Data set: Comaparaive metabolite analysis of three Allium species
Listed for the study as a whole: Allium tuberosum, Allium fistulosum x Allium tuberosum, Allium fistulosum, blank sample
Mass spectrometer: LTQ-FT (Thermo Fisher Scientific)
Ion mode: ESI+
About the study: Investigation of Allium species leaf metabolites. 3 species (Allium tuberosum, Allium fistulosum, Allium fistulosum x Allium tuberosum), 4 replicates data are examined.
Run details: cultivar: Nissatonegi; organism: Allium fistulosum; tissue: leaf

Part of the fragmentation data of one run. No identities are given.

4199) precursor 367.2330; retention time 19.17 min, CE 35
138.1237: 1; 160.1001: 2; 165.1356: 1; 169.0892: 27
174.1055: 4; 177.0986: 2; 187.1292: 38; 205.1101: 100
215.2514: 1; 222.9931: 2; 239.2993: 1; 264.3111: 1
277.9654: 2; 280.0296: 3; 289.7126: 1; 293.0454: 4
303.3195: 3; 307.0652: 1; 320.9049: 21; 321.7097: 1
322.8209: 5; 323.8340: 1; 326.1924: 4; 334.2333: 1
335.3932: 1; 338.8260: 4; 339.9482: 1; 342.8421: 1
348.2497: 2; 349.0951: 16; 350.9663: 31; 351.8542: 25
352.9873: 3; 358.2879: 2; 359.2879: 3; 361.2119: 2

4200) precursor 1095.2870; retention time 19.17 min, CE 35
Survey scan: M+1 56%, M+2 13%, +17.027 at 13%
386.2520: 17; 547.4671: 22; 655.9695: 27; 715.6047: 14
839.7620: 16; 949.2256: 38; 1008.7275: 12; 1052.2108: 17
1053.4456: 100; 1056.2937: 37

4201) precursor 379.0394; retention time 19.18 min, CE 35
244.0875: 2; 310.1051: 43; 311.0253: 100

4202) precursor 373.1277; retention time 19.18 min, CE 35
161.0696: 3; 164.1013: 6; 175.0768: 3; 193.1083: 2
207.0613: 2; 211.0715: 4; 219.0948: 15; 231.1857: 2
249.0084: 7; 251.8143: 3; 253.0040: 3; 281.1847: 2
282.0786: 4; 283.2239: 2; 284.1435: 6; 286.9829: 5
299.2543: 1; 301.2131: 2; 310.0262: 2; 311.0858: 7
313.2679: 18; 314.1828: 5; 323.2158: 2; 325.2597: 8
327.2103: 5; 329.1762: 8; 331.9401: 1; 337.2596: 4
338.3096: 2; 342.9065: 40; 345.1671: 3; 355.1554: 100
356.4086: 4; 357.0424: 26; 358.7818: 1; 364.2408: 3

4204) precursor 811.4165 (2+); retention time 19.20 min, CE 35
308.1693: 3; 421.2783: 1; 456.2713: 2; 538.3130: 1
555.1700: 1; 626.3834: 1; 666.1010: 14; 667.0556: 2
671.1820: 2; 680.0646: 47; 681.0225: 11; 722.6141: 12
723.5291: 3; 727.6459: 3; 728.3969: 3; 736.5922: 100
737.4896: 20; 764.1080: 1; 788.1220: 16; 789.0594: 6
793.1597: 5; 793.9874: 4; 801.7184: 7; 994.5096: 3
995.5208: 2; 1065.4686: 6; 1066.5024: 4; 1067.5413: 2
1136.6052: 1; 1164.5338: 15; 1165.5752: 9; 1166.5398: 4
1221.6116: 7; 1222.6235: 4; 1223.6638: 1; 1358.6517: 2

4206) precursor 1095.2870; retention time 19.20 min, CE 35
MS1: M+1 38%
541.0680: 11; 650.1893: 26; 773.2406: 38; 829.4675: 26
861.3285: 50; 882.4761: 100; 933.2415: 12; 949.3412: 18

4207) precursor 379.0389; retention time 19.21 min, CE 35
310.0010: 31; 311.0003: 100

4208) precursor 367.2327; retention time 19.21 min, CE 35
131.0441: 2; 169.1098: 18; 175.0948: 4; 186.9452: 41
205.1204: 100; 223.0879: 2; 237.1161: 2; 261.1087: 3
263.1066: 3; 265.0730: 2; 276.9694: 3; 279.0971: 2
279.7691: 1; 281.3016: 3; 287.1670: 2; 290.8909: 2
293.2534: 3; 305.2969: 5; 306.2845: 2; 307.1607: 2
308.1521: 2; 311.0931: 2; 320.9795: 21; 321.8745: 2
322.8281: 14; 325.2759: 4; 326.1736: 3; 335.3490: 2
336.8898: 3; 338.6958: 5; 340.1943: 2; 345.9036: 3
349.1092: 30; 350.7895: 43; 351.9891: 44; 352.9460: 5

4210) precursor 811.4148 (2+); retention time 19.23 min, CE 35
308.2096: 2; 421.2136: 1; 456.1125: 4; 538.2037: 2
555.3305: 2; 626.2182: 1; 666.0922: 13; 667.0709: 3
670.9932: 2; 680.0498: 48; 680.9693: 15; 682.4514: 1
722.2406: 6; 722.8804: 9; 723.6039: 2; 727.6696: 4
736.5414: 100; 737.4550: 24; 780.4785: 1; 787.7905: 8
788.5620: 10; 793.1924: 8; 794.0454: 4; 801.7362: 6
802.4622: 2; 994.4645: 2; 995.4783: 2; 1065.4341: 6
1066.5637: 6; 1067.6023: 1; 1164.5182: 16; 1165.5269: 12
1166.5825: 4; 1221.5085: 7; 1222.5823: 6; 1223.5590: 2

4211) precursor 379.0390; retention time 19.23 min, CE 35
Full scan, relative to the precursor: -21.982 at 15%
310.0607: 36; 311.0098: 100

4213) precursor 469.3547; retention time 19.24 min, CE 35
247.0387: 15; 251.0407: 45; 264.2273: 17; 305.1489: 22
307.1468: 31; 320.0429: 35; 321.2405: 15; 322.1292: 39
339.8622: 28; 341.0339: 25; 352.2520: 24; 353.0704: 21
354.0542: 27; 355.1126: 16; 369.3665: 12; 376.8629: 26
380.2066: 67; 381.0329: 22; 387.4633: 25; 395.3781: 23
411.1628: 18; 412.4951: 18; 415.5038: 13; 419.2755: 18
421.9864: 13; 423.1149: 54; 424.4232: 14; 425.1641: 36
431.0710: 13; 432.9053: 23; 436.9060: 24; 438.9501: 16
451.0187: 100; 452.9229: 40; 453.8879: 24; 459.7478: 30

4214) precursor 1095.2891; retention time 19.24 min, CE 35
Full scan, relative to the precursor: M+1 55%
657.7135: 15; 753.1752: 44; 821.5017: 21; 831.2024: 26
910.8218: 30; 932.2373: 65; 944.5612: 100; 972.8423: 68
1003.6948: 83; 1013.8900: 49; 1065.3719: 14; 1076.3678: 49

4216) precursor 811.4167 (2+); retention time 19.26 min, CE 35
308.1872: 5; 421.2770: 3; 439.1758: 2; 456.1888: 4
538.2053: 2; 665.7995: 13; 666.5696: 16; 671.1437: 3
680.0970: 80; 681.0090: 16; 714.2580: 2; 722.6029: 17
723.5444: 2; 727.3246: 3; 728.0687: 5; 736.2988: 86
736.9805: 100; 737.8819: 7; 764.2526: 2; 788.1431: 26
789.1644: 8; 792.7083: 3; 793.6181: 15; 794.4418: 3
801.7203: 9; 994.5224: 7; 995.4482: 5; 1065.5022: 11
1066.4438: 9; 1067.4342: 4; 1164.5582: 25; 1165.5376: 18
1166.6788: 4; 1221.5184: 11; 1222.5208: 7; 1358.7965: 2

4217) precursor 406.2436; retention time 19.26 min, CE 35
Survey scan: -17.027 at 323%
141.1132: 8; 217.2609: 18; 234.9938: 9; 245.0456: 7
260.2091: 9; 276.0429: 12; 299.0335: 7; 303.2105: 13
305.0544: 8; 314.0838: 14; 316.1005: 16; 316.9520: 17
327.0375: 15; 327.9369: 37; 332.0884: 11; 333.9647: 10
345.0104: 12; 346.1317: 100; 346.9042: 17; 348.1627: 9
350.9934: 22; 354.1628: 12; 358.1835: 16; 362.2842: 8
362.9286: 7; 364.8362: 32; 365.9335: 7; 374.0553: 78
378.3238: 24; 382.6960: 37; 388.2521: 36; 389.0114: 41
389.9307: 22; 391.0414: 26; 397.0143: 11; 398.3560: 13

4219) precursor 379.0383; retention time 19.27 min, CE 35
309.9897: 35; 310.9621: 100

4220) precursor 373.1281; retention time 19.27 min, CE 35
137.1685: 2; 144.9033: 1; 164.1882: 4; 179.1785: 1
189.1994: 3; 200.2299: 1; 201.2329: 2; 207.2567: 2
211.0885: 2; 219.0334: 14; 231.1547: 1; 237.8956: 1
247.1398: 1; 249.2176: 2; 269.1629: 2; 282.8752: 2
283.7090: 2; 287.1805: 4; 292.2947: 4; 295.0987: 1
297.8224: 5; 299.1566: 3; 310.1975: 1; 311.2249: 2
313.0285: 5; 323.2342: 1; 325.1776: 8; 327.0962: 3
329.1122: 3; 337.2037: 3; 340.0732: 1; 343.1035: 62
355.1037: 100; 356.8947: 20; 357.9654: 4; 364.0054: 1

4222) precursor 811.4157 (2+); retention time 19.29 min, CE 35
308.1626: 2; 456.2239: 2; 538.3720: 1; 555.3982: 1
626.4031: 2; 665.8003: 8; 666.5554: 6; 680.0486: 47
681.0148: 12; 722.6758: 13; 723.4949: 3; 727.7289: 3
728.6631: 3; 736.5696: 100; 737.4966: 18; 780.3338: 2
788.0881: 18; 789.0499: 5; 792.8382: 5; 793.4427: 3
794.0555: 4; 795.5350: 1; 801.3868: 3; 801.9937: 5
994.4566: 4; 995.4958: 2; 1065.4888: 7; 1066.5648: 4
1164.5298: 17; 1165.5680: 10; 1166.6428: 3; 1221.5665: 8
1222.5923: 4; 1223.6323: 1; 1358.6871: 1; 1359.7668: 1

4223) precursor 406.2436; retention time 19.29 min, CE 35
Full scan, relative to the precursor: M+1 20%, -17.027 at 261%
145.1525: 9; 185.0445: 7; 190.8306: 10; 207.1953: 11
217.0087: 16; 227.2826: 9; 236.0922: 15; 244.9068: 5
257.1888: 9; 300.3028: 19; 305.1237: 16; 309.2133: 14
316.1192: 9; 317.0621: 25; 320.0952: 7; 325.2724: 9
331.3091: 5; 333.0825: 5; 336.0880: 12; 346.2671: 100
348.1874: 12; 350.2166: 7; 361.8208: 53; 363.0277: 39
365.9765: 96; 371.3416: 8; 373.0864: 5; 374.0116: 69
376.0725: 17; 379.1135: 7; 381.0034: 10; 383.4649: 44
387.9512: 63; 390.1492: 19; 394.8413: 15; 397.8887: 34

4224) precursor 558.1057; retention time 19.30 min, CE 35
175.0319: 1; 209.1022: 4; 321.0506: 5; 339.0137: 38
393.0702: 12; 429.0305: 36; 450.1991: 4; 455.8135: 1
456.4167: 3; 461.4521: 1; 462.2745: 9; 465.5411: 2
468.0737: 100; 469.0906: 1; 482.9401: 8; 503.0759: 2
509.2709: 3; 540.0671: 3; 546.6732: 4

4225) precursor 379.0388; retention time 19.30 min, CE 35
310.0143: 31; 310.9890: 100

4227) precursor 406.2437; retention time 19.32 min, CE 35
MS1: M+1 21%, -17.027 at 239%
170.1218: 9; 197.8101: 11; 199.0618: 7; 217.0338: 7
226.9595: 69; 229.1107: 5; 238.1651: 6; 245.0270: 18
260.2083: 5; 273.1624: 12; 286.9555: 9; 294.1098: 6
304.0184: 17; 305.1442: 18; 315.0258: 5; 317.3004: 22
325.6981: 5; 331.2158: 13; 345.8961: 16; 353.0866: 14
356.0866: 12; 359.0518: 8; 360.9344: 8; 361.8976: 59
362.8443: 21; 365.9630: 100; 370.1640: 18; 373.9746: 37
376.0441: 6; 378.0654: 17; 383.0601: 17; 383.9518: 21
388.0939: 71; 389.1740: 9; 390.0473: 10; 391.1147: 45

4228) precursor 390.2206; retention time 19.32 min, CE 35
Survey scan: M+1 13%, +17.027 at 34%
122.0955: 6; 126.9954: 2; 133.1467: 3; 143.1526: 7
191.2001: 5; 192.0347: 4; 209.0185: 5; 210.0666: 17
214.1884: 2; 227.1674: 48; 228.1364: 100; 251.1297: 10
269.2081: 18; 284.2151: 6; 285.0128: 3; 298.0009: 4
300.1625: 6; 306.1259: 7; 307.7222: 14; 309.0322: 4
316.0598: 3; 321.9706: 4; 343.1884: 4; 344.1063: 3
346.2345: 6; 349.0135: 12; 352.7036: 3; 353.9348: 18
357.0713: 13; 358.9639: 8; 367.0968: 4; 371.3971: 7
372.0595: 39; 373.0981: 5; 374.7435: 33; 381.0103: 7

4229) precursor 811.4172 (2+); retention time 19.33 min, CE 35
308.1239: 2; 439.1446: 2; 456.2177: 2; 538.3373: 2
555.3151: 1; 666.1014: 15; 667.0209: 4; 672.0178: 1
680.0769: 48; 680.9978: 9; 722.4009: 6; 723.1022: 9
727.6494: 3; 728.4938: 2; 736.6064: 100; 737.5150: 21
779.6763: 1; 780.5419: 1; 787.8950: 9; 788.5689: 13
792.8746: 3; 793.6323: 7; 794.2691: 1; 801.8327: 7
994.5834: 3; 995.4247: 2; 1065.5098: 9; 1066.5001: 4
1067.4783: 1; 1164.5306: 16; 1165.4795: 10; 1166.4966: 3
1221.5979: 7; 1222.5647: 5; 1223.6967: 2; 1358.7216: 2

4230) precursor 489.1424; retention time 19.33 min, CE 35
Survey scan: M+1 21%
243.0505: 2; 247.1816: 3; 281.1305: 3; 358.1145: 3
425.2053: 3; 442.5410: 9; 443.2013: 100; 471.2958: 2

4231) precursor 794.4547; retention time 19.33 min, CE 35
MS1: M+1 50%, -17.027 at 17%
421.0838: 13; 471.2139: 7; 491.0089: 16; 542.1127: 31
550.9833: 12; 579.5256: 80; 589.7782: 35; 613.2905: 20
614.6995: 10; 621.8268: 43; 630.2499: 39; 632.0490: 79
633.2292: 85; 657.9704: 53; 729.4564: 95; 740.2728: 25
751.1560: 24; 758.7689: 18; 759.7222: 63; 768.3404: 24
769.2712: 100

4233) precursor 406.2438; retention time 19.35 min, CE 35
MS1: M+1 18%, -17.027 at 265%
131.0547: 17; 132.9978: 17; 152.9615: 8; 173.1044: 8
227.1306: 48; 236.1851: 11; 240.1096: 12; 262.9189: 14
276.8900: 11; 301.1726: 7; 305.1581: 70; 316.0046: 21
317.1736: 29; 322.8969: 16; 325.8362: 30; 327.3148: 10
328.1548: 7; 331.2126: 19; 335.1149: 22; 345.1451: 7
349.2946: 14; 353.9398: 34; 361.2756: 11; 362.1125: 60
365.7766: 100; 370.0314: 17; 374.7132: 9; 375.8982: 15
382.7070: 32; 386.0703: 12; 387.9350: 73; 389.1834: 34
390.1420: 35; 391.0649: 19; 392.0719: 12; 397.2404: 11

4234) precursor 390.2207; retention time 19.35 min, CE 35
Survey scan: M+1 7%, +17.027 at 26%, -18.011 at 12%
122.1007: 9; 143.1342: 4; 149.1950: 3; 151.1670: 3
153.0620: 3; 155.1078: 2; 192.1862: 4; 209.0919: 11
210.1656: 16; 227.0692: 51; 228.1624: 100; 251.0314: 6
269.1511: 10; 284.1965: 5; 284.8500: 10; 285.7709: 4
298.0201: 2; 299.8075: 3; 308.0149: 15; 320.1254: 2
322.0689: 4; 329.8416: 5; 340.3560: 4; 343.2595: 2
344.1786: 4; 346.0046: 4; 349.0428: 15; 354.0532: 13
357.1028: 12; 359.0013: 8; 360.0745: 3; 365.9804: 2
371.8417: 29; 373.4117: 4; 374.3427: 6; 375.0353: 16

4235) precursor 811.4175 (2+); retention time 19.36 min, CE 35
308.3265: 2; 421.2994: 2; 439.2386: 1; 456.1539: 2
538.2133: 2; 666.0284: 12; 667.0270: 2; 679.8319: 33
680.5820: 25; 681.4371: 3; 722.3933: 8; 723.0286: 8
723.9494: 1; 727.7296: 4; 728.4617: 3; 736.5919: 100
737.5286: 19; 780.5989: 2; 788.1333: 18; 788.9998: 3
792.7335: 2; 793.5246: 8; 794.6093: 2; 801.7396: 6
802.5503: 2; 994.4993: 4; 995.5743: 2; 1065.4246: 8
1066.4468: 5; 1067.4392: 2; 1164.5599: 18; 1165.5730: 11
1166.6340: 3; 1221.5977: 6; 1222.5996: 5; 1223.5808: 2

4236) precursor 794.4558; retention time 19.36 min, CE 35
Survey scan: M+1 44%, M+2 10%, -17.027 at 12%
319.2361: 11; 383.7111: 18; 387.8271: 100; 400.0781: 31
442.4490: 9; 460.2822: 9; 462.7607: 23; 492.3964: 24
493.1821: 19; 523.3826: 17; 550.0655: 9; 585.0005: 13
612.9310: 25; 614.1047: 77; 617.4326: 34; 633.0075: 97
668.6122: 7; 705.9637: 25; 708.4797: 71; 709.3589: 22
731.2517: 60; 740.0804: 12; 751.1236: 9; 757.0090: 47
776.0099: 12; 776.8855: 32

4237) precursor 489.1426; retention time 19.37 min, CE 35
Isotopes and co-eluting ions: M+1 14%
281.0485: 2; 425.1533: 2; 442.9913: 100

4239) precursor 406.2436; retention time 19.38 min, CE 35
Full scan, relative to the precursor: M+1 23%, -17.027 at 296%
115.0552: 7; 135.9931: 11; 145.0842: 7; 195.2303: 8
244.1313: 16; 245.1304: 7; 277.0096: 12; 286.2703: 30
288.0354: 13; 304.2155: 22; 305.1942: 31; 309.2243: 7
316.2455: 15; 317.2343: 37; 321.9478: 22; 325.6914: 68
330.1550: 9; 333.3703: 19; 344.8606: 7; 346.0184: 38
349.0766: 12; 352.1098: 13; 361.9358: 15; 362.9985: 13
364.8060: 15; 365.8515: 50; 374.4091: 23; 375.8311: 51
377.3710: 12; 378.3811: 22; 383.8471: 43; 388.0976: 100
389.0999: 25; 390.4380: 17; 391.1317: 31; 392.1060: 6

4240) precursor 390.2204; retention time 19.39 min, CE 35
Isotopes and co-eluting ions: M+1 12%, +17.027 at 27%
143.1023: 5; 207.8912: 6; 210.2342: 12; 227.1891: 22
228.1103: 33; 251.2670: 8; 260.0430: 5; 269.1778: 9
289.0367: 7; 300.2813: 12; 307.0567: 15; 307.9071: 26
308.7091: 9; 321.9543: 5; 324.2415: 11; 332.1290: 15
333.3655: 8; 334.1402: 9; 342.1097: 21; 343.3716: 9
344.0209: 13; 346.1157: 18; 349.1771: 39; 350.8933: 6
352.0116: 9; 353.3947: 9; 354.0527: 39; 357.0661: 60
359.0777: 23; 366.8105: 8; 371.4192: 17; 372.1875: 100
373.9833: 15; 374.9984: 83; 376.3001: 12; 385.8357: 7

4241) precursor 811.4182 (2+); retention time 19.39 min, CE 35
308.1499: 3; 421.2014: 2; 439.3530: 3; 456.2527: 3
538.2365: 3; 555.3013: 2; 609.3252: 2; 665.7602: 10
666.5695: 11; 680.1431: 79; 681.0466: 14; 722.6224: 23
723.5517: 4; 727.6699: 5; 728.3279: 3; 736.3752: 91
737.1204: 100; 780.2664: 3; 788.1562: 33; 789.1689: 8
793.2004: 11; 794.1131: 8; 801.5530: 5; 802.1992: 8
994.4985: 6; 995.4426: 4; 1065.5330: 11; 1066.4829: 6
1067.4749: 2; 1164.6055: 29; 1165.5699: 16; 1166.6023: 5
1221.5303: 9; 1222.5609: 8; 1223.6348: 2; 1358.7964: 2

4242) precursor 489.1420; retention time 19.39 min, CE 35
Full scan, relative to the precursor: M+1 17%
243.1168: 1; 281.0413: 2; 358.1729: 2; 425.0882: 3
443.0390: 100; 471.1108: 2

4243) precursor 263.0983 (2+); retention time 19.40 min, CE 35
131.0177: 6; 132.8998: 4; 138.9624: 8; 146.9921: 6
157.0821: 5; 163.1978: 5; 165.0703: 4; 173.0300: 4
179.1267: 11; 183.1295: 5; 191.1135: 7; 193.2134: 6
203.1189: 12; 205.0999: 11; 207.0674: 13; 217.0638: 100
219.1234: 43; 221.0295: 12; 222.0188: 23; 223.0070: 5
231.1726: 4; 233.1553: 9; 235.0921: 25; 236.9404: 14
239.9397: 6; 242.3991: 26; 243.2004: 11; 245.1746: 75
246.1497: 4; 247.1934: 17; 248.1243: 21; 250.9933: 6
253.7901: 14; 280.9781: 11; 281.9808: 4; 394.2339: 5

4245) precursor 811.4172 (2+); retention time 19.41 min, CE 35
308.1711: 2; 439.3217: 2; 456.1848: 3; 538.3962: 3
555.3502: 2; 666.0532: 17; 666.7964: 4; 680.0404: 80
681.0291: 15; 691.3912: 2; 722.6817: 18; 723.5348: 4
727.9055: 8; 728.8950: 2; 736.3066: 81; 737.0115: 100
737.9512: 9; 780.1594: 3; 787.9795: 16; 788.6458: 17
789.3760: 2; 793.1403: 9; 794.2288: 6; 801.6906: 5
802.5843: 2; 994.5090: 6; 995.4454: 4; 1065.4983: 12
1066.5299: 6; 1067.5331: 2; 1164.5416: 28; 1165.5068: 17
1166.6089: 5; 1221.5857: 8; 1222.6296: 6; 1223.5764: 2

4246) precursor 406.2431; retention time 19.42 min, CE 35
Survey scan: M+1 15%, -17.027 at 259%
177.1830: 9; 195.1194: 9; 234.0789: 20; 236.1230: 15
243.8174: 12; 266.1839: 13; 285.9525: 7; 303.1321: 7
315.9158: 21; 317.1693: 9; 319.1994: 11; 325.3232: 100
328.1563: 8; 344.0682: 8; 346.1617: 16; 347.2312: 14
348.0551: 26; 349.2838: 9; 351.0226: 34; 352.7827: 8
353.9848: 8; 358.1571: 8; 362.2001: 15; 362.9227: 10
364.9509: 20; 369.0986: 20; 370.3661: 8; 371.7602: 16
376.0482: 17; 379.1871: 10; 382.4106: 8; 383.4041: 26
388.0661: 66; 388.9463: 55; 389.8574: 21; 390.9848: 26

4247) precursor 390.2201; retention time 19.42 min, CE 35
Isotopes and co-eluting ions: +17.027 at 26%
122.1187: 10; 157.0665: 3; 163.1668: 5; 217.9218: 4
227.0838: 5; 228.0463: 16; 251.0446: 17; 269.2008: 28
284.1875: 13; 299.8186: 4; 306.8767: 8; 307.8634: 43
309.0133: 6; 314.1481: 4; 315.1619: 5; 318.2084: 6
322.1299: 11; 330.8882: 14; 335.1161: 3; 336.2760: 5
340.8355: 3; 344.1860: 8; 349.1212: 82; 353.0154: 5
354.0634: 56; 357.0576: 45; 358.2029: 4; 359.0334: 21
359.8986: 3; 366.8035: 6; 369.1383: 5; 371.8811: 100
372.8941: 17; 373.9158: 14; 375.0343: 60; 381.1424: 11

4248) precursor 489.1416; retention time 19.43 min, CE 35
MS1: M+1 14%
261.2390: 1; 281.0565: 2; 323.2257: 1; 327.1422: 1
358.1683: 2; 381.1397: 2; 398.8722: 1; 400.8953: 2
425.1125: 3; 429.1963: 1; 441.2227: 1; 443.0859: 100
445.0530: 1; 470.1338: 2; 471.2348: 3; 473.9191: 2

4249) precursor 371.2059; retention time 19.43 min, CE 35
129.1212: 2; 153.1566: 2; 173.2078: 4; 175.0533: 1
181.0752: 2; 190.9670: 4; 195.2467: 2; 209.1482: 53
215.2630: 1; 223.0521: 2; 226.9746: 2; 232.9583: 1
236.0338: 2; 241.2119: 1; 251.1599: 2; 263.1964: 3
269.1472: 1; 270.9492: 2; 274.9500: 2; 281.1746: 1
295.1038: 1; 296.1371: 3; 296.9520: 2; 299.1177: 2
301.2673: 3; 313.0595: 2; 325.0355: 100; 326.2138: 2
330.0435: 1; 335.2651: 5; 338.7861: 2; 341.0800: 2
342.2248: 3; 350.6509: 1; 353.0392: 27; 355.1906: 96
